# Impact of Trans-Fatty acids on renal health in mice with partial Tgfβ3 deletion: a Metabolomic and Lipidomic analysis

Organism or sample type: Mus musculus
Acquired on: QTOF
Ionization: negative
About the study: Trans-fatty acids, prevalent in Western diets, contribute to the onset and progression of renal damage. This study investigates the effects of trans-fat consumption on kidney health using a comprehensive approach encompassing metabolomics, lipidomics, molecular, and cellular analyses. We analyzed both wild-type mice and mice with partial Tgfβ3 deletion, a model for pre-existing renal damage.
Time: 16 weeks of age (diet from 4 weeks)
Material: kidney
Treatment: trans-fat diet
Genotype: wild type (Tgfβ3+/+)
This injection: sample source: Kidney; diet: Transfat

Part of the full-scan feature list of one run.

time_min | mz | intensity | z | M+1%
36.26 | 221.969 | 1.1e3 | - | -
36.28 | 378.080 | 8.7e2 | - | -
36.29 | 330.954 | 2.0e3 | - | -
36.29 | 253.920 | 1.5e3 | - | -
36.31 | 327.184 | 8.7e2 | - | -
36.33 | 158.944 | 8.4e2 | - | -
36.34 | 182.916 | 8.3e2 | - | -
36.38 | 297.902 | 8.9e2 | - | -
36.44 | 154.991 | 2.4e3 | - | -
36.44 | 152.994 | 1.2e3 | - | -
36.44 | 102.933 | 9.3e2 | - | -
36.46 | 365.919 | 9.0e2 | - | -
36.48 | 253.925 | 1.2e3 | - | -
36.48 | 426.891 | 8.5e2 | - | -
36.53 | 146.956 | 1.9e3 | - | -
36.56 | 239.905 | 1.9e3 | - | -
36.56 | 401.976 | 8.8e2 | - | -
36.58 | 310.986 | 1.2e3 | - | -
36.61 | 121.030 | 8.6e2 | - | -
36.69 | 181.977 | 8.8e2 | - | -
36.71 | 221.971 | 1.2e3 | - | -
36.74 | 240.061 | 1.1e3 | - | -
36.74 | 117.933 | 1.0e3 | - | -
36.76 | 431.977 | 9.9e2 | - | -
36.76 | 132.990 | 8.6e2 | - | -
36.88 | 146.955 | 1.6e3 | - | -
36.91 | 120.939 | 9.6e2 | - | -
36.93 | 235.925 | 1.8e3 | - | -
36.94 | 102.934 | 9.1e2 | - | -
36.98 | 176.950 | 9.2e2 | - | -
37.18 | 154.990 | 2.1e3 | - | -
37.21 | 180.899 | 1.8e3 | - | -
37.21 | 332.174 | 9.1e2 | - | -
37.21 | 259.022 | 8.5e2 | - | -
37.26 | 102.933 | 1.1e3 | - | -
37.28 | 431.976 | 9.4e2 | - | -
37.29 | 243.889 | 9.2e2 | - | -
37.31 | 235.925 | 1.7e3 | - | -
37.33 | 255.944 | 1.1e3 | - | -
37.38 | 221.949 | 1.5e3 | - | -
37.38 | 150.963 | 8.4e2 | - | -
37.48 | 226.965 | 8.5e2 | - | -
37.49 | 257.008 | 1.2e3 | - | -
37.58 | 227.911 | 8.6e2 | - | -
37.63 | 154.991 | 1.9e3 | - | -
37.69 | 218.885 | 8.5e2 | - | -
37.69 | 313.941 | 8.3e2 | - | -
37.71 | 181.977 | 9.1e2 | - | -
37.71 | 368.006 | 8.6e2 | - | -
37.76 | 327.184 | 1.1e3 | - | -
37.76 | 221.974 | 1.1e3 | - | -
37.76 | 255.940 | 9.4e2 | - | -
37.89 | 292.984 | 1.2e3 | - | -
37.89 | 258.986 | 9.1e2 | - | -
37.91 | 371.956 | 9.3e2 | - | -
37.93 | 352.860 | 2.1e3 | - | -
37.93 | 255.943 | 9.8e2 | - | -
37.94 | 262.858 | 1.0e3 | - | -
37.96 | 352.862 | 1.6e3 | - | -
37.98 | 242.980 | 1.0e3 | - | -
37.98 | 136.948 | 8.5e2 | - | -
38.03 | 248.964 | 1.1e3 | - | -
38.04 | 152.995 | 1.1e3 | - | -
38.08 | 281.971 | 1.2e3 | - | -
38.09 | 310.986 | 8.9e2 | - | -
38.13 | 176.953 | 9.4e2 | - | -
38.14 | 180.899 | 1.3e3 | - | -
38.16 | 102.933 | 9.3e2 | - | -
38.18 | 255.945 | 9.1e2 | - | -
38.31 | 152.994 | 1.1e3 | - | -
38.33 | 285.928 | 1.4e3 | - | -
38.33 | 327.961 | 9.9e2 | - | -
38.39 | 181.991 | 8.3e2 | - | -
38.41 | 180.912 | 1.7e3 | - | -
38.43 | 151.889 | 1.1e3 | - | -
38.43 | 221.967 | 9.0e2 | - | -
38.44 | 144.943 | 9.4e2 | - | -
38.48 | 176.950 | 9.5e2 | - | -
38.53 | 235.925 | 1.5e3 | - | -
38.58 | 221.972 | 1.1e3 | - | -
38.61 | 117.932 | 9.3e2 | - | -
38.64 | 257.008 | 1.3e3 | - | -
38.71 | 100.953 | 8.8e2 | - | -
38.74 | 186.934 | 9.2e2 | - | -
38.76 | 292.987 | 9.1e2 | - | -
38.78 | 236.969 | 8.4e2 | - | -
38.79 | 310.985 | 9.0e2 | - | -
38.81 | 235.926 | 1.5e3 | - | -
38.83 | 237.978 | 1.0e3 | - | -
38.86 | 164.929 | 1.2e3 | - | -
38.94 | 225.003 | 1.1e3 | - | -
38.94 | 102.934 | 1.1e3 | - | -
38.94 | 130.888 | 8.3e2 | - | -
38.96 | 255.942 | 1.1e3 | - | -
39.08 | 176.950 | 9.5e2 | - | -
39.09 | 248.963 | 1.1e3 | - | -
39.14 | 136.921 | 8.7e2 | - | -
39.24 | 146.956 | 1.4e3 | - | -
39.24 | 236.968 | 8.7e2 | - | -
39.26 | 235.925 | 2.0e3 | - | -
39.29 | 117.932 | 9.5e2 | - | -
39.31 | 598.008 | 8.9e2 | - | -
39.33 | 154.991 | 1.6e3 | - | -
39.46 | 248.963 | 9.5e2 | - | -
39.49 | 221.969 | 9.7e2 | - | -
39.58 | 255.941 | 1.0e3 | - | -
39.71 | 221.974 | 9.3e2 | - | -
39.88 | 93.035 | 2.1e3 | - | -
